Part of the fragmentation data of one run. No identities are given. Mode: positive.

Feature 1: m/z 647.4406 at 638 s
{"msms": [[647.4427, 100], [239.1644, 30], [395.2256, 24], [589.4544, 22], [190.9829, 20], [645.4276, 20], [162.0496, 19], [255.2232, 19], [303.8807, 19], [267.0889, 19], [148.9646, 18], [247.0708, 18], [220.1425, 18], [604.3787, 18], [50.9105, 18], [311.1171, 18], [265.1497, 17], [313.2877, 17], [186.1272, 16], [477.2067, 16], [89.0659, 16], [118.9808, 16], [343.1675, 16], [373.1630, 16], [415.1631, 15], [479.1454, 15], [535.3121, 15], [231.0965, 15], [242.9420, 15], [283.0237, 15], [385.1697, 15], [286.9162, 15], [344.1920, 15], [185.8967, 15], [228.9801, 15], [391.1814, 15]]}

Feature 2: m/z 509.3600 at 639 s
{"msms": [[509.3594, 100], [107.9759, 18], [398.2354, 15], [336.8015, 14], [420.3889, 14], [231.0757, 14], [397.2284, 14], [465.0146, 13], [288.1875, 13], [506.8171, 13], [343.1828, 12], [506.3294, 12], [135.1337, 12], [469.8194, 12], [254.2528, 11], [237.0668, 11], [318.7833, 11], [179.1088, 11], [291.8095, 11], [83.9350, 10], [274.7914, 10], [389.2697, 10], [109.1066, 10], [121.1065, 10], [165.0699, 10], [286.7820, 10], [375.7794, 10], [402.9540, 10], [507.3262, 10], [283.2583, 9], [90.9820, 9], [299.1215, 9], [397.1374, 9], [94.0426, 9], [191.0354, 9], [245.1158, 9]]}

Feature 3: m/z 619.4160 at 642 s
{"msms": [[619.4170, 100], [616.5724, 21], [617.5958, 17], [617.4110, 11], [286.9430, 11], [184.8963, 11], [445.2735, 10], [507.0846, 10], [286.0850, 10], [345.1144, 10], [521.0743, 10], [165.0899, 10], [294.2726, 10], [617.5530, 10], [343.2062, 9], [235.1420, 9], [325.3285, 9], [278.8754, 9], [554.0143, 9], [329.1943, 9], [508.2715, 9], [133.0894, 9], [171.1204, 9], [507.3002, 9], [596.4050, 9], [164.9214, 8], [571.5375, 8], [190.9059, 8], [227.1278, 8], [371.1534, 8], [463.2963, 8], [508.3100, 8], [209.1236, 8], [231.1266, 8], [329.1690, 8], [346.2823, 8]]}

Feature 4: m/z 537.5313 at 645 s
{"msms": [[282.2792, 100], [283.2814, 21], [300.3068, 20], [281.2947, 17], [299.3031, 15], [254.2467, 13], [336.8021, 12], [499.2741, 12], [453.7822, 9], [81.0769, 8], [174.0473, 8], [371.1617, 8], [304.1644, 8], [95.0957, 7], [537.5327, 7], [153.2008, 7], [85.1096, 7], [135.0062, 7], [138.1028, 7], [264.2599, 7], [490.3618, 7], [282.2045, 7], [378.2898, 7], [343.8264, 7], [495.2645, 7], [368.2024, 7], [284.2914, 7], [147.1215, 7], [201.8660, 6], [426.8069, 6], [484.2622, 6], [282.3303, 6], [372.1653, 6], [413.1680, 6], [534.3740, 6], [96.9284, 6]]}

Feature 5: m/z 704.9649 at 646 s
{"msms": [[701.5023, 100], [704.9633, 97], [206.1385, 64], [702.5059, 41], [157.1280, 37], [261.1344, 33], [508.6780, 27], [266.0916, 27], [663.4474, 26], [607.4167, 26], [126.1512, 24], [175.1460, 24], [177.1368, 24], [435.8056, 24], [235.1705, 23], [683.4484, 23], [258.1611, 22], [264.1820, 22], [265.1716, 22], [287.1982, 22], [300.8174, 22], [476.9794, 22], [116.0864, 21], [432.2895, 21], [598.3711, 21], [173.1175, 20], [278.1780, 20], [424.8329, 20], [177.1183, 19], [284.8147, 19], [422.9871, 19], [550.3273, 19], [702.4188, 19], [625.5833, 19], [352.7925, 19], [384.2795, 19]]}

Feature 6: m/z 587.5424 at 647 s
{"msms": [[587.5451, 100], [585.4695, 57], [479.2986, 14], [544.8523, 13], [546.3567, 12], [319.2965, 12], [105.0930, 12], [230.1961, 12], [327.8747, 11], [151.1092, 11], [509.2431, 11], [349.1170, 11], [203.0677, 11], [203.0876, 10], [181.0900, 10], [113.0632, 10], [469.3519, 10], [482.9064, 10], [565.8852, 10], [200.8700, 9], [244.9966, 9], [304.9792, 9], [349.9308, 9], [422.2474, 9], [381.1762, 9], [529.5334, 9], [140.0760, 9], [303.0798, 9], [240.9191, 8], [544.2585, 8], [585.3141, 8], [359.2512, 8], [158.9642, 8], [252.0851, 8], [313.3289, 8], [397.3375, 8]]}

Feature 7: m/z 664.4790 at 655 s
{"msms": [[662.4943, 100], [664.4746, 73], [306.1276, 22], [135.1200, 20], [553.3747, 19], [551.3536, 19], [661.4944, 19], [234.1534, 18], [550.3629, 16], [612.4608, 16], [360.7846, 15], [229.1461, 15], [467.3169, 15], [495.1825, 14], [87.0518, 14], [264.2707, 14], [446.2611, 14], [495.2719, 14], [203.0944, 14], [608.3403, 14], [165.9241, 13], [181.9507, 13], [295.1949, 13], [316.1982, 13], [430.1826, 13], [292.2412, 13], [294.1609, 13], [662.5891, 13], [162.9977, 13], [321.8859, 13], [552.3416, 13], [661.5557, 13], [133.1150, 12], [173.1525, 12], [197.1109, 12], [323.9506, 12]]}

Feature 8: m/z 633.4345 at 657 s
{"msms": [[633.4377, 100], [521.3073, 34], [195.0735, 22], [522.3135, 21], [631.5521, 15], [523.3286, 15], [87.0530, 13], [297.0627, 12], [252.1908, 12], [190.9066, 12], [448.3425, 12], [235.7346, 11], [425.7374, 11], [359.2384, 11], [630.4492, 11], [406.1252, 10], [194.0172, 10], [331.1314, 10], [380.2089, 10], [239.9959, 10], [266.1582, 10], [357.1429, 9], [453.3060, 9], [564.1594, 9], [149.0986, 9], [157.1235, 9], [273.0744, 9], [418.8055, 9], [259.0778, 9], [303.0748, 9], [374.3017, 9], [448.2204, 9], [538.5819, 9], [210.8873, 8], [354.0129, 8], [380.9845, 8]]}

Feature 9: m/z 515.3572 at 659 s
{"msms": [[515.3571, 100], [237.1440, 19], [408.7780, 17], [474.2693, 17], [288.1681, 17], [511.3710, 17], [496.3122, 16], [123.1298, 16], [142.9429, 16], [373.1494, 16], [470.3423, 16], [300.2063, 16], [311.1325, 16], [287.2072, 15], [307.1168, 15], [226.9103, 14], [512.3466, 14], [221.1385, 14], [513.4609, 14], [375.1950, 14], [411.2777, 14], [457.0048, 14], [457.3618, 13], [500.8618, 13], [152.1751, 13], [470.3121, 13], [257.7712, 13], [458.3529, 13], [471.4293, 13], [474.4684, 13], [480.3101, 13], [123.1012, 12], [377.2694, 12], [346.1251, 12], [96.9310, 12], [301.1439, 12]]}

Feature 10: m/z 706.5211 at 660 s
{"msms": [[706.5239, 100], [594.3924, 91], [702.5107, 45], [704.4890, 39], [483.2805, 32], [551.3260, 28], [703.4963, 24], [306.1444, 22], [438.2851, 21], [436.2669, 21], [703.5400, 21], [367.9515, 19], [128.0452, 19], [324.1396, 19], [172.0423, 18], [127.0485, 18], [704.5546, 18], [460.3065, 17], [190.8292, 16], [269.2538, 16], [280.1468, 16], [337.2391, 16], [504.5099, 16], [704.9722, 16], [419.2642, 16], [530.6612, 16], [142.9423, 16], [559.3964, 15], [204.1406, 15], [491.8386, 15], [264.2702, 15], [419.3090, 15], [635.4437, 15], [663.4398, 15], [283.2646, 14], [314.1046, 14]]}

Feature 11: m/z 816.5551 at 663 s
{"msms": [[816.5563, 100], [815.0444, 45], [814.5356, 34], [553.3924, 22], [760.5189, 19], [292.0397, 19], [203.1295, 17], [200.1189, 17], [370.8392, 17], [316.7201, 17], [258.1593, 16], [437.2019, 16], [158.9730, 16], [229.1453, 16], [776.9762, 16], [233.0706, 15], [311.1237, 15], [293.2230, 15], [324.1140, 15], [187.8040, 14], [255.1594, 14], [417.4217, 14], [765.5927, 14], [177.1213, 14], [283.1170, 14], [281.0986, 13], [647.3943, 13], [184.0744, 13], [449.2586, 13], [479.2493, 12], [656.6121, 12], [253.1060, 12], [395.2686, 12], [415.0087, 12], [734.4813, 12], [752.5580, 12]]}

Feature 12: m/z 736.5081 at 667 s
{"msms": [[736.5037, 100], [734.5126, 77], [733.4831, 63], [735.0006, 43], [734.6152, 29], [733.9957, 29], [322.1251, 25], [240.0966, 24], [117.0975, 20], [235.1520, 18], [732.5154, 17], [371.2735, 17], [239.1222, 16], [734.2690, 16], [193.0935, 16], [232.9017, 16], [232.1773, 15], [325.1289, 15], [563.3671, 15], [258.1083, 15], [379.1051, 15], [606.5916, 15], [226.9549, 15], [302.0617, 14], [510.2875, 14], [178.0731, 14], [195.1086, 14], [313.0916, 14], [363.8534, 14], [675.4848, 14], [401.1889, 14], [418.3541, 14], [516.3315, 14], [679.0426, 14], [680.8049, 14], [733.1167, 14]]}

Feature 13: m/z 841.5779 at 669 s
{"msms": [[200.1233, 100], [839.6097, 33], [255.1563, 30], [117.0954, 27], [203.1288, 27], [841.5703, 22], [288.1833, 20], [418.3280, 20], [87.0539, 19], [229.1443, 19], [515.3136, 19], [539.3550, 19], [675.0106, 18], [197.1912, 17], [216.8485, 17], [272.6990, 17], [284.9946, 17], [504.0494, 17], [776.0180, 17], [245.0189, 16], [618.5840, 16], [533.3289, 16], [379.4365, 16], [157.1303, 15], [257.1702, 15], [374.2425, 15], [268.8328, 15], [316.1933, 15], [380.8899, 15], [425.8998, 15], [604.2218, 15], [835.4241, 15], [130.1046, 15], [258.1593, 15], [676.1215, 15], [287.1906, 14]]}

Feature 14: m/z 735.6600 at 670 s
{"msms": [[735.6596, 100], [733.6508, 38], [239.1481, 18], [237.1318, 13], [734.1583, 12], [622.5366, 12], [255.1410, 11], [221.1346, 10], [258.1555, 10], [675.6235, 9], [257.1642, 8], [731.6870, 8], [215.1956, 8], [240.1507, 7], [233.2252, 7], [149.0240, 7], [347.3803, 7], [165.1333, 7], [255.1140, 7], [256.1471, 7], [186.0297, 6], [419.3641, 6], [87.0706, 6], [397.0732, 6], [191.1402, 6], [444.2057, 6], [293.2434, 6], [297.1587, 6], [622.5010, 6], [117.1260, 6], [151.1281, 6], [209.1348, 6], [377.2847, 6], [417.3391, 6], [619.4968, 6], [676.6456, 6]]}

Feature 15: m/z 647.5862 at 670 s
{"msms": [[647.5864, 100], [304.2175, 40], [535.4444, 40], [305.2268, 26], [286.2048, 24], [190.1651, 19], [645.6160, 18], [227.0040, 17], [159.0045, 17], [378.3107, 17], [211.1106, 17], [193.0920, 15], [322.2267, 15], [644.6505, 15], [104.0897, 15], [254.2416, 13], [259.1850, 13], [644.7339, 12], [390.3357, 12], [423.3000, 12], [444.3859, 12], [209.1810, 11], [570.5560, 11], [287.2112, 11], [229.1306, 11], [267.2514, 11], [313.3493, 11], [518.4691, 11], [66.0867, 11], [352.2326, 11], [400.3124, 11], [475.4195, 11], [344.8542, 11], [350.2319, 10], [236.9806, 10], [356.9345, 10]]}

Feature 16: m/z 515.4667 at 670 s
{"msms": [[515.4667, 100], [513.5305, 34], [80.9874, 27], [475.1421, 21], [242.0943, 20], [287.2351, 19], [207.1875, 19], [469.4274, 17], [171.1424, 15], [381.8849, 15], [217.1276, 15], [513.5917, 15], [239.1369, 14], [289.1622, 14], [317.2536, 14], [183.1586, 14], [233.9727, 13], [413.3926, 13], [290.2315, 13], [370.3162, 13], [379.0670, 13], [218.9858, 13], [360.3003, 13], [510.5550, 13], [283.3218, 12], [513.4836, 12], [316.1321, 12], [507.4288, 12], [325.8751, 11], [433.4901, 11], [273.8403, 11], [298.7328, 11], [188.0688, 11], [473.3930, 11], [337.8790, 10], [423.5106, 10]]}

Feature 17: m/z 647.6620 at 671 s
{"msms": [[647.6610, 100], [286.2391, 43], [211.1379, 24], [535.5011, 22], [644.7269, 18], [190.1918, 18], [416.4212, 15], [389.3979, 12], [193.1162, 11], [322.2757, 11], [378.3488, 11], [350.2766, 11], [474.4414, 10], [304.2538, 10], [149.0358, 10], [211.1730, 9], [406.3495, 9], [589.6495, 9], [574.6543, 9], [463.4537, 9], [121.1139, 8], [249.2260, 8], [434.4314, 8], [444.4943, 8], [475.4594, 8], [213.0900, 8], [449.4626, 8], [327.3293, 8], [183.1333, 8], [432.5249, 8], [587.6337, 8], [645.6884, 8], [245.0069, 8], [643.7365, 8], [191.0901, 8], [135.1597, 8]]}

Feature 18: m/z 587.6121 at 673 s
{"msms": [[587.6119, 100], [117.1127, 8], [192.0273, 8], [107.9835, 8], [490.2097, 7], [226.9762, 7], [302.6748, 7], [353.1238, 7], [380.2845, 7], [188.9982, 6], [269.1169, 6], [218.9455, 6], [184.9114, 6], [337.0096, 6], [447.3257, 6], [515.4973, 6], [479.3462, 6], [584.3036, 6], [90.9976, 6], [158.9822, 6], [161.0420, 5], [209.1496, 5], [371.2366, 5], [493.1720, 5], [242.8789, 5], [305.0069, 5], [359.2881, 5], [118.0936, 5], [469.4525, 5], [342.2485, 5], [285.0081, 5], [314.9147, 5], [401.4787, 5], [585.5075, 5], [200.8955, 5], [584.4381, 5]]}

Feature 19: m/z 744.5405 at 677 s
{"msms": [[744.5394, 100], [203.1310, 20], [742.5214, 14], [148.9434, 14], [570.3764, 13], [277.1896, 13], [251.7304, 12], [244.1715, 11], [230.9947, 11], [476.9656, 11], [456.2188, 10], [497.3267, 10], [453.2980, 10], [309.1335, 10], [284.0525, 10], [446.8037, 10], [429.1902, 9], [576.4455, 9], [540.9379, 9], [632.4224, 9], [708.4566, 9], [157.1286, 9], [251.0969, 9], [254.9830, 9], [333.8757, 9], [499.2924, 9], [303.2032, 9], [369.9727, 9], [190.9068, 8], [202.0338, 8], [329.2535, 8], [375.7534, 8], [280.1862, 8], [417.2453, 8], [482.2680, 8], [211.0954, 8]]}

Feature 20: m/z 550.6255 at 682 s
{"msms": [[550.6250, 100], [184.8893, 21], [197.0706, 15], [221.0155, 15], [365.2249, 15], [403.1634, 15], [431.3888, 15], [327.2341, 14], [278.0751, 13], [486.3458, 13], [506.8905, 13], [415.2953, 13], [208.8873, 13], [485.3586, 13], [162.0566, 13], [309.1206, 12], [492.1320, 12], [184.9798, 12], [535.3354, 12], [163.0069, 12], [176.0722, 12], [216.9182, 12], [269.0081, 12], [213.0187, 11], [218.9135, 11], [230.9325, 11], [241.0486, 11], [279.9278, 11], [314.1914, 11], [429.2898, 11], [507.4501, 11], [357.2381, 11], [547.3233, 11], [163.0830, 10], [252.0912, 10], [312.1300, 10]]}

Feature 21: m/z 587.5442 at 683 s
{"msms": [[587.5477, 100], [392.9318, 14], [148.0026, 14], [519.4317, 14], [585.3768, 14], [245.1149, 13], [585.4776, 13], [493.8979, 13], [290.1941, 13], [323.1979, 13], [189.0233, 12], [517.7884, 12], [357.1445, 12], [264.0238, 12], [422.8564, 12], [204.9929, 12], [441.2422, 12], [158.9652, 11], [343.2107, 11], [177.0602, 11], [425.3822, 11], [158.0258, 11], [252.8797, 11], [325.9016, 11], [575.4234, 11], [216.9323, 11], [581.5020, 11], [229.0787, 10], [242.8607, 10], [463.5391, 10], [493.2178, 10], [186.8813, 10], [206.8858, 10], [316.8505, 10], [256.9179, 10], [391.2707, 10]]}

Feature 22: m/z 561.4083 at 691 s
{"msms": [[559.5176, 100], [559.3815, 66], [561.4061, 52], [449.2815, 29], [107.9731, 24], [109.1085, 23], [450.2965, 23], [559.8688, 22], [356.0722, 21], [218.9292, 17], [221.0047, 17], [135.0204, 17], [182.8900, 17], [449.3255, 17], [158.9678, 16], [228.0727, 16], [558.4970, 16], [470.3189, 16], [166.9059, 15], [231.0000, 15], [252.8757, 15], [495.2568, 15], [337.1562, 15], [359.1358, 15], [367.9478, 15], [457.2708, 15], [559.6015, 15], [162.0547, 14], [318.2685, 14], [379.1971, 14], [515.3117, 14], [231.9708, 14], [257.1133, 14], [133.9922, 13], [325.1317, 13], [355.1538, 13]]}

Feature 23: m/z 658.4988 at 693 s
{"msms": [[658.5012, 100], [656.4875, 64], [544.3568, 30], [546.3735, 16], [477.3151, 14], [432.2276, 12], [225.0783, 11], [216.9247, 10], [226.0925, 8], [265.1270, 8], [321.8707, 8], [476.9904, 8], [242.9387, 8], [218.9260, 8], [549.3885, 8], [96.9344, 8], [306.2450, 8], [525.4167, 8], [334.2302, 8], [545.3635, 7], [245.9877, 7], [252.8880, 7], [138.9823, 7], [377.1967, 7], [548.5627, 7], [544.4362, 7], [244.8386, 7], [264.1263, 7], [198.0883, 7], [211.2099, 7], [395.2570, 7], [641.1281, 7], [242.8520, 6], [314.8693, 6], [246.1186, 6], [262.0900, 6]]}

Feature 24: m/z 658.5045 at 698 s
{"msms": [[658.5044, 100], [546.3779, 14], [656.4839, 13], [225.0776, 8], [547.3825, 7], [434.2550, 4], [544.3634, 4], [548.3814, 4], [135.0072, 3], [545.3609, 2], [601.4506, 2], [226.9510, 2], [207.0698, 2], [179.0802, 2], [216.9193, 2], [322.1273, 2], [416.2400, 2], [161.0601, 2], [458.1023, 2], [549.3389, 1], [223.0020, 1], [225.1250, 1], [379.8030, 1], [432.2413, 1], [189.0585, 1], [656.4050, 1], [226.0824, 1], [223.1125, 1], [414.2182, 1], [620.3196, 1], [141.9183, 1], [560.4368, 1], [576.3222, 1], [104.0188, 1], [258.1227, 1], [179.0989, 1]]}

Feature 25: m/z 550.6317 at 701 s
{"msms": [[550.6294, 100], [172.9860, 14], [242.2854, 14], [133.0973, 13], [158.9734, 13], [226.9529, 13], [352.8074, 13], [184.8931, 12], [188.1244, 12], [109.1113, 12], [384.2874, 12], [331.2088, 12], [548.2692, 12], [301.0171, 11], [200.9622, 11], [295.1587, 11], [186.9104, 11], [326.2101, 11], [163.0746, 10], [227.9572, 10], [335.0983, 10], [150.9813, 10], [489.4643, 10], [328.7822, 10], [183.0660, 9], [358.1443, 9], [415.1378, 9], [481.3838, 9], [217.9318, 9], [298.9685, 9], [482.2739, 9], [505.4068, 9], [283.2164, 9], [495.3796, 9], [261.1050, 9], [481.2704, 9]]}

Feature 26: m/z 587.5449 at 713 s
{"msms": [[587.5441, 100], [216.9263, 33], [478.3453, 22], [469.3684, 19], [269.1363, 18], [351.2311, 18], [585.0374, 17], [148.9841, 17], [321.1082, 16], [258.8244, 15], [303.1501, 15], [394.0806, 15], [294.2115, 15], [529.4235, 15], [337.1697, 15], [179.1166, 14], [186.8874, 14], [277.1654, 14], [375.2551, 14], [164.0141, 14], [331.1920, 14], [254.9948, 13], [316.1831, 13], [585.4841, 13], [472.5329, 13], [218.9214, 13], [254.2493, 13], [584.4172, 13], [208.9370, 12], [251.0141, 12], [255.1598, 12], [305.1262, 12], [352.9133, 12], [585.3643, 12], [263.0791, 11], [518.3195, 11]]}

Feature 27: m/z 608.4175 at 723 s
{"msms": [[608.4158, 100], [87.0494, 8], [383.0880, 8], [189.0177, 7], [284.2715, 7], [401.2620, 7], [405.8303, 7], [163.1009, 7], [593.3344, 6], [271.2985, 6], [277.0651, 6], [497.4205, 6], [574.3909, 6], [260.1492, 6], [327.3530, 6], [176.0670, 6], [186.9981, 6], [221.0422, 6], [257.1186, 6], [339.0656, 6], [163.0044, 5], [254.8891, 5], [567.6173, 5], [586.4689, 5], [132.1048, 5], [197.9284, 5], [419.2301, 5], [435.3243, 5], [200.9545, 5], [559.3784, 5], [359.2022, 5], [418.2336, 5], [588.4347, 5], [98.1040, 5], [372.9545, 5], [548.0214, 5]]}

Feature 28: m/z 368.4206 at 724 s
{"msms": [[368.4194, 100], [324.3214, 33], [325.3242, 13], [266.8300, 12], [132.9736, 11], [200.1089, 11], [201.1648, 11], [172.0433, 11], [188.1677, 11], [120.8647, 10], [173.1349, 10], [101.0727, 10], [105.0741, 9], [199.1512, 9], [90.1281, 9], [276.0025, 9], [350.3306, 9], [154.8526, 8], [110.1043, 8], [363.3639, 8], [123.1223, 7], [193.1962, 7], [203.1714, 7], [119.0925, 7], [133.1043, 7], [183.1841, 7], [96.9199, 7], [109.1054, 7], [161.0124, 7], [256.1173, 7], [83.0913, 6], [107.9727, 6], [145.1070, 6], [243.2126, 6], [48.9372, 6], [128.1543, 5]]}

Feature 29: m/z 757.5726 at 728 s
{"msms": [[757.5737, 100], [645.4395, 19], [115.0854, 14], [232.2055, 14], [353.8985, 13], [164.9303, 12], [175.0338, 12], [281.9199, 12], [528.2999, 11], [111.1241, 11], [173.1638, 11], [249.1705, 11], [355.1036, 11], [416.2442, 11], [325.2020, 11], [548.9163, 11], [203.1391, 11], [678.4601, 10], [216.9245, 10], [484.9755, 10], [448.8959, 10], [258.1678, 10], [432.2527, 10], [347.1845, 10], [369.9012, 10], [469.1974, 10], [590.1925, 10], [216.8503, 9], [290.9968, 9], [107.1252, 9], [163.0746, 9], [629.0351, 9], [228.1402, 9], [232.8996, 9], [297.9177, 9], [374.9534, 9]]}

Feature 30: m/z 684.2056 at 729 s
{"msms": [[429.0930, 100], [355.0735, 97], [359.0277, 84], [430.0886, 51], [225.0443, 47], [360.0311, 45], [431.0954, 36], [341.0200, 35], [418.9943, 34], [285.0219, 31], [299.0614, 30], [221.0893, 27], [373.0860, 25], [167.0585, 24], [239.1001, 24], [240.1001, 24], [291.2061, 24], [87.0545, 23], [205.1166, 23], [475.0240, 23], [268.9611, 22], [344.0174, 22], [342.0211, 21], [356.0676, 21], [620.3878, 21], [287.0183, 20], [250.8763, 20], [413.9181, 20], [282.0524, 20], [226.0516, 19], [476.9740, 19], [518.9912, 19], [641.0251, 19], [310.0182, 19], [361.0534, 19], [399.2762, 19]]}

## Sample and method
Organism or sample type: Mus musculus
MS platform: maXis
Study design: Untargeted metabolomics of duodenum tissue from germ-free and specific-pathogen-free mice to see how the gut microbiota shapes the small-intestine metabolome, including bile acids. Several animals per group, with QC mixes and blanks.
This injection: genotype: germ free; material: duodenum tissue; method: C18 reverse phase, ESI positive, maXis impact HD; extract: methanol-water (7:3)
Title: GF vs. SPF Mouse Duodenum
Keywords: duodenum, bile acid, mice
